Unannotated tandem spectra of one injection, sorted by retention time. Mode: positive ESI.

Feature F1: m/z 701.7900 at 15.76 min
138.1376	45
338.1500	47
372.2512	43
375.0124	38
402.2579	38
467.3866	57
503.3211	38
570.3719	74
639.5149	38
648.4334	77
686.4606	100
688.8873	45

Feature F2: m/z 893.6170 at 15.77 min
247.1650	11
329.2341	8
337.2270	12
397.2700	8
493.3493	8
603.5602	15
614.0977	43
837.2297	14
849.9790	9
862.6159	10
873.5882	16
885.5855	18
893.6177	100

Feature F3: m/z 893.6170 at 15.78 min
331.0212	7
342.2166	15
414.1101	6
517.3812	6
561.3542	11
588.5764	8
616.2709	6
617.4581	8
650.0061	12
688.5670	6
859.0882	12
865.1096	6
893.6199	100

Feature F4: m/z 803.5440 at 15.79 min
243.9491	17
248.2534	6
259.0493	6
289.1786	6
294.9342	6
311.1469	7
379.9264	7
431.2323	6
491.3730	6
519.2833	7
673.3330	6
687.0625	13
757.5675	8
763.5235	8
767.6654	10
769.5228	6
791.9880	8
803.5427	100

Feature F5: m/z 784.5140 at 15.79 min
115.0787	12
209.1262	17
272.1715	12
299.9642	11
621.5974	27
655.5641	12
667.7754	15
668.4590	34
679.4454	11
701.3839	11
702.9366	10
702.9633	20
709.4688	11
784.5159	100

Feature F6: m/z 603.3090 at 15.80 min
123.1234	100
244.9878	30
249.2052	45
250.9799	35
261.1528	52
284.1775	29
294.8780	26
339.1139	30
381.1653	26

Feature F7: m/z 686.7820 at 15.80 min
338.9490	84
341.0194	42
371.2589	88
432.1023	65
466.8123	51
477.9809	47
490.8163	100
621.6578	49
630.6304	91
660.3957	42
665.2067	44
667.7896	44
677.4193	58

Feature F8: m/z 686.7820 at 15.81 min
218.9210	40
377.2185	37
429.2766	52
439.2816	92
441.2779	42
460.5379	40
557.2384	46
585.3212	37
621.4251	87
659.2866	54
661.4618	37
667.4530	100
681.3907	42

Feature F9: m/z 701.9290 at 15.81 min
133.0871	73
203.0686	44
233.0563	40
237.1181	64
265.1718	64
293.2118	89
313.0787	56
345.0163	69
367.2142	62
475.2946	100
475.3320	53
478.0848	44
496.3381	62
517.4277	40
549.0511	44
685.2030	76

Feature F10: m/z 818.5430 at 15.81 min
392.7644	5
505.3550	5
513.5504	6
580.5591	5
621.5236	5
633.4609	7
647.4899	7
709.7074	7
729.2213	8
785.5250	25
807.9900	18
818.5519	100

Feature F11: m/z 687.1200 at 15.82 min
217.0853	3
242.2575	2
256.2737	3
341.0243	2
430.0907	2
440.3163	3
529.3258	3
554.9504	2
643.5963	2
660.3694	3
683.3431	3
687.1291	100

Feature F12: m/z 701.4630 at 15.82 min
133.0890	7
148.1113	4
177.1072	4
277.1094	5
313.9837	4
326.1686	4
345.1057	4
429.2841	6
477.3916	4
535.8988	4
559.5170	8
618.0785	4
661.5238	7
698.4620	7
698.6126	4
701.4661	100

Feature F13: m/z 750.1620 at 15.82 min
219.0250	24
265.1647	26
317.2254	37
369.3771	25
374.9297	94
479.3305	29
516.5274	29
553.3576	24
575.8755	24
668.9609	37
706.4850	24
750.1620	100

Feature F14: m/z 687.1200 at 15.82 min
79.0628	2
115.0815	3
157.0961	3
309.2811	2
388.2386	2
466.9692	1
667.4337	2
667.4528	5
667.8229	5
675.1786	3
687.1281	100

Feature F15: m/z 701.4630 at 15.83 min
287.0740	4
309.2700	9
430.9726	5
458.2812	4
529.3854	5
588.2711	4
603.3945	4
617.1041	6
634.3909	6
668.4470	6
674.4363	4
701.4690	100

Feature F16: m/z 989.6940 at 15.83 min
217.0793	1
293.8857	1
334.1844	2
582.4827	1
601.8336	1
667.4242	1
709.3242	1
713.8054	1
742.5519	2
818.6205	1
850.6948	1
873.5881	2
879.0287	1
884.8032	2
915.9293	1
921.2047	2
971.8785	1
972.2399	1
989.6851	100

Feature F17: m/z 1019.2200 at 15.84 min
409.0825	12
432.9310	13
558.7797	16
686.7821	15
713.4730	17
760.2332	12
770.1970	43
770.2548	12
807.3284	15
814.0572	24
969.6291	12
1017.2029	13
1019.2269	100

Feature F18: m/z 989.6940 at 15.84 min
157.1262	1
195.1452	1
264.1741	1
657.2659	1
668.1121	1
670.0031	1
712.8292	1
720.4690	1
724.3382	3
734.7622	1
767.1373	1
773.0610	1
784.7064	1
921.1235	1
927.5511	1
989.6865	100

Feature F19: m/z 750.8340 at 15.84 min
125.0616	13
141.1586	14
173.1205	21
485.9201	12
488.0535	10
496.8211	9
517.9573	12
532.7960	10
575.7464	9
596.3982	12
606.9290	11
651.3102	12
665.8068	11
703.8544	11
715.7103	9
750.8411	100

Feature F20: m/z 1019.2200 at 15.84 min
186.1201	39
318.8823	33
355.2758	32
388.1346	47
667.7869	100
754.0557	37
776.9944	33
782.8640	35
821.2835	35
865.6577	68
884.7273	33
990.1810	44

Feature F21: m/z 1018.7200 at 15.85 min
334.2056	7
392.2319	8
467.1432	7
686.7919	9
802.4946	8
818.5591	30
934.7180	9
935.4489	15
978.9937	7
1007.7227	13
1018.7068	100

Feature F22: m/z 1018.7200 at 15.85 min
175.1381	34
177.0522	36
190.9434	34
702.4467	32
750.3899	34
764.3854	39
779.8660	32
813.2543	44
824.6342	90
883.1599	31
901.2943	100
902.3163	39
1015.9434	34

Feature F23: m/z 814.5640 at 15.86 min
177.1121	6
342.0301	5
387.2376	6
437.9552	8
500.2108	5
515.4191	10
587.9772	5
621.4183	5
668.4224	5
769.5048	5
796.7371	5
796.8543	6
814.5671	100

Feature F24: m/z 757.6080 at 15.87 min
148.9807	73
296.7560	51
297.2752	59
423.2152	57
496.4418	54
544.4331	54
553.4443	49
563.5090	57
584.3647	51
614.8157	49
660.8863	89
706.8893	51
716.9321	49
731.5139	51
736.1622	89
741.2420	54
744.1318	100

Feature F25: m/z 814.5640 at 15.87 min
214.1059	16
281.0469	12
314.0521	15
438.4998	17
481.8536	24
629.9731	16
688.5812	12
693.5372	14
773.6269	28
798.7416	14
799.6595	29
811.4903	34
814.5533	100

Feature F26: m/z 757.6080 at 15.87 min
135.0770	4
207.1424	8
363.1838	3
390.2106	6
434.1910	3
521.1546	4
572.2968	3
585.3753	5
586.2110	3
660.5571	3
662.4763	3
673.3225	3
695.6235	3
739.6943	6
757.6193	100

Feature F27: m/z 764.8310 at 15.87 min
156.0871	27
175.1254	24
279.1135	28
283.2660	25
293.9629	32
297.2755	35
374.8989	27
384.0655	43
402.9715	27
429.2575	27
451.3741	29
470.3249	29
536.4259	32
537.3835	31
588.8508	32
676.9171	27
682.9429	25
682.9840	24
686.7980	25
736.5189	100
747.6381	31
756.1425	43

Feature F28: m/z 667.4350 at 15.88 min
243.9470	81
278.1227	79
331.2152	100
454.3889	64
467.8127	81
468.2360	79
541.1363	67
569.4980	76
583.5099	90

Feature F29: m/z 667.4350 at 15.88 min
101.0720	33
249.1265	47
414.1793	27
453.9178	24
572.9081	100
582.4006	57
586.9818	25
610.5930	24
626.5805	42
639.4384	33

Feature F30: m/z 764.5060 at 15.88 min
175.9513	29
226.9528	28
233.1834	41
283.2515	25
303.2129	43
370.0573	72
371.1485	40
383.3363	29
434.3473	23
505.3475	26
526.3284	48
527.9669	38
563.6695	29
638.5526	23
638.9178	25
641.2509	23
722.9393	24
764.5148	100

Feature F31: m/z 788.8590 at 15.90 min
133.0813	10
233.1395	8
242.9500	8
310.9362	8
356.2845	11
369.0430	12
381.2840	8
411.9604	9
504.1851	15
584.3217	8
591.3726	13
628.0267	10
667.7724	11
722.5748	14
732.4766	9
749.5399	18
770.1946	8
788.8640	100

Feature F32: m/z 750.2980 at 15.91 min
127.0736	52
151.1567	57
210.1529	47
353.0933	34
416.2330	45
417.2573	41
420.3304	86
469.5623	45
479.1447	34
521.4113	36
538.3080	34
630.0867	59
634.5158	40
661.4686	31
662.2695	100
686.4449	38
709.6150	45

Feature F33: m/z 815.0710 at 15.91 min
348.1873	6
409.2737	6
500.3407	6
553.0561	6
607.3943	6
624.9373	6
707.3991	51
731.5747	6
732.1418	7
738.8533	10
769.5328	9
776.4687	33
793.1840	6
794.6580	7
801.3483	9
815.0698	100

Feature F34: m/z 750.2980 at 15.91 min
117.0940	74
189.1180	37
415.2725	35
425.1253	39
428.1639	33
543.3818	41
551.0394	61
667.0071	35
669.9359	100
687.4630	81
708.3712	48
710.9598	56
712.5889	33
737.2706	33

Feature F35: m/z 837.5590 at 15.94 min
141.9116	30
208.0341	16
216.9286	15
255.2195	21
285.1353	16
298.2087	17
317.9478	16
358.0798	22
504.1125	16
510.4083	24
646.1865	26
667.2072	18
667.7911	26
669.3826	23
704.0118	40
743.7303	81
744.0283	16
796.9324	21
797.6954	38
811.3970	31
816.8376	16
837.5482	100

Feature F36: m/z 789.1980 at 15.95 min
171.1296	5
280.1854	6
312.3356	4
416.2109	4
420.3481	4
472.9473	4
558.2956	7
567.3430	4
569.0223	3
593.4381	4
596.7779	3
603.4896	9
621.0918	3
661.1967	4
692.4518	11
736.8026	5
753.6352	4
768.7189	4
773.7723	8
789.2057	100

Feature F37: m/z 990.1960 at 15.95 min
341.2814	5
361.1307	8
507.3447	11
909.6804	11
911.8116	6
972.1301	6
990.2066	100

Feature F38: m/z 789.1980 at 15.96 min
239.0954	6
475.2652	4
514.3112	5
535.4052	5
607.2410	4
619.9315	4
663.9211	5
704.5322	4
705.1150	4
731.9030	5
744.4678	5
754.6744	5
789.1942	100

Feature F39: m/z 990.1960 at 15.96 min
233.1197	8
477.9492	9
505.3466	12
633.9064	10
761.9520	9
797.8929	7
990.2043	100

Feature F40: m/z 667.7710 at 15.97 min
243.9550	2
326.9907	2
363.1761	2
395.1767	2
453.0958	2
509.8232	2
523.1398	2
605.0459	2
619.4247	3
667.7775	100

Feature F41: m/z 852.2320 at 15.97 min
206.1431	18
671.8193	11
687.1180	8
694.7643	23
725.0298	8
793.5196	12
812.9630	10
814.1586	18
832.1392	10
852.2310	100

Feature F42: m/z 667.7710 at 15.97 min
97.0699	3
99.0412	1
131.0655	2
295.1878	2
303.1827	1
327.1979	1
396.9049	2
405.2219	2
429.2787	1
482.2692	1
503.2239	1
526.0383	1
537.3226	2
623.5567	2
662.9507	2
667.7806	100

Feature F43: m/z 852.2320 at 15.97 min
234.1955	8
235.1646	6
405.2920	6
411.2567	10
536.9354	7
550.0831	6
602.3770	7
617.5430	6
620.0253	12
650.9477	6
687.4568	17
696.4537	7
758.9656	8
767.0328	6
825.5456	7
835.5431	7
843.6244	6
852.2356	100

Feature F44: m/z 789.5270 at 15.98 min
259.0462	6
301.0637	6
504.4330	15
519.2740	6
702.9673	6
707.4672	6
743.4800	6
744.7124	6
756.9800	7
789.5217	100

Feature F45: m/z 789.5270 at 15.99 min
175.1381	57
239.8321	100
267.1117	55
278.2300	49
291.1264	70
335.2443	45
568.9147	57
579.9514	43
604.1711	49
651.4165	96
700.9828	45
705.4803	70
707.9323	38
754.6718	38
774.2785	38

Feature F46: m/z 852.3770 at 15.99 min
681.9792	100
686.7778	11
699.9677	11
700.2126	12
788.4775	19
797.3246	11
812.9662	12

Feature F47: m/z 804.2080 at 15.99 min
127.1533	6
174.1893	7
243.9507	5
265.1717	8
303.9637	6
396.6761	4
437.9720	5
478.1025	4
494.1742	4
507.3254	3
603.6913	16
644.3916	5
659.5037	4
730.6911	4
738.7806	4
785.6999	6
804.2120	100

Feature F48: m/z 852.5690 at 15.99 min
278.2572	6
314.2828	5
341.3394	5
388.1822	5
480.3164	6
542.4257	7
579.5225	10
612.2175	5
681.8088	5
709.1784	7
736.4857	5
769.5641	5
770.9155	6
818.1842	8
824.1927	7
841.3696	5
852.5636	100

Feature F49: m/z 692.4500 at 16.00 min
101.0549	5
324.9276	5
366.0169	5
369.2393	19
422.4030	8
435.2603	5
437.8764	5
467.3569	14
483.3555	9
523.2834	5
542.4328	8
619.3852	11
621.4114	5
629.5579	6
665.4352	5
692.4572	100

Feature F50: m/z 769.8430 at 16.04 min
205.1920	2
223.1384	3
354.1274	2
378.1748	2
379.1548	2
495.2069	3
515.4973	4
524.2729	2
524.4054	2
573.5763	4
596.2816	2
607.3827	2
621.4210	3
701.5441	3
725.5183	3
766.1042	3
769.8529	100

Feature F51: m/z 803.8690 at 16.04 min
162.9949	4
239.0248	7
239.1243	9
254.0790	4
377.9704	5
605.3144	6
688.1367	6
720.5742	4
729.5750	8
731.5610	5
775.5460	5
783.5413	6
783.7637	4
803.8737	100

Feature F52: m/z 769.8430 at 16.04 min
115.0761	67
133.1063	55
203.1930	55
292.7157	85
320.2113	55
409.2700	100
463.1968	70
477.2538	82
560.8749	73
563.3805	61
601.3952	55
615.3663	61
639.9967	61
643.4150	70
751.5724	55
753.5058	100

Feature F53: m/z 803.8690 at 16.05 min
115.0802	19
186.1250	11
273.2172	12
309.9141	16
430.0966	11
475.3575	12
476.1899	54
497.4186	12
529.9614	12
548.3562	15
564.9267	11
653.3835	19
681.9549	16
700.1273	15
709.9554	11
710.4987	17
729.5646	13
730.5676	34
743.6807	12
763.4937	12
803.8658	100

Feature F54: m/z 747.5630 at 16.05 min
85.0770	34
117.0932	45
183.0533	26
186.1185	28
223.1379	22
240.1416	24
266.1765	23
370.0695	23
415.7749	100
446.2967	28
469.2865	33
487.3258	34
533.8512	37
647.0526	29
678.4484	23
679.4600	32
680.4429	23
683.4553	24
684.8763	32
691.0101	22
722.1531	24
726.2087	30

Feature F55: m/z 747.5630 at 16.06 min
235.1540	12
283.0948	5
310.2025	10
311.3174	6
335.2195	23
341.1880	6
368.8991	8
412.8826	6
463.3053	8
491.3356	27
533.3369	9
547.8424	9
622.9288	5
635.9246	6
661.5248	5
702.4156	5
707.4980	7
713.5942	5
719.4780	7
720.8230	6
724.6745	28
747.5719	100

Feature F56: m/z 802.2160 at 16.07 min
223.0747	54
409.2712	74
511.9178	64
554.3478	49
580.5394	46
617.9107	54
621.2918	90
622.7599	87
654.9196	49
686.7901	62
716.0363	56
729.5532	72
739.5108	62
757.4495	49
785.2396	100

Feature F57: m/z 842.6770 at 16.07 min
226.9504	61
291.2250	64
449.3320	79
469.3034	61
606.3292	70
625.9485	79
660.0269	73
694.1727	82
698.7838	82
720.9522	61
757.4752	64
795.5317	100
796.8837	55

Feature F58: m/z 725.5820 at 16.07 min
309.1021	23
554.0073	21
685.3670	16
685.4206	61
685.4490	100
720.6528	13

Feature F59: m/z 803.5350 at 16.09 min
185.1303	12
202.0814	9
206.9118	7
275.0606	7
526.2589	13
600.8246	16
729.5555	18
746.5417	23
794.5269	8
803.5389	100

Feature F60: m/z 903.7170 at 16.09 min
247.1671	4
289.0590	5
344.9991	10
455.1947	5
491.3322	5
609.5723	8
634.6688	5
683.7387	6
727.1232	5
822.9502	7
822.9788	6
852.5645	5
875.5554	4
876.4435	4
897.5881	4
903.7235	100

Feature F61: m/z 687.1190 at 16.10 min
670.7258	100

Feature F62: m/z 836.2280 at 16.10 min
115.0727	36
145.9924	34
186.1219	36
221.0945	54
281.0511	79
302.2039	43
345.0173	41
355.0711	84
357.0744	91
358.0737	41
371.1214	53
429.1021	48
431.0964	78
457.3804	100
540.4584	41
607.4179	47
674.1873	36
686.7797	48
696.4881	41
713.6390	67
750.9808	45
751.8146	41

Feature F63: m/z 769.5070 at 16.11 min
133.0842	5
214.9851	5
278.1491	8
310.2141	5
427.0712	5
493.7814	6
514.3218	7
527.3330	5
646.0975	5
653.4341	7
740.4169	5
741.7841	5
769.5128	100

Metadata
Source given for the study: cover crops
Preparation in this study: Root exudates analyzed by UPLC coupled to Xevo G2-XS Q-TOF mass spectrometer in fast DDA mode.
Material: root exudate
Dataset: CoverCrop RootExudates LCMS/MS DDA
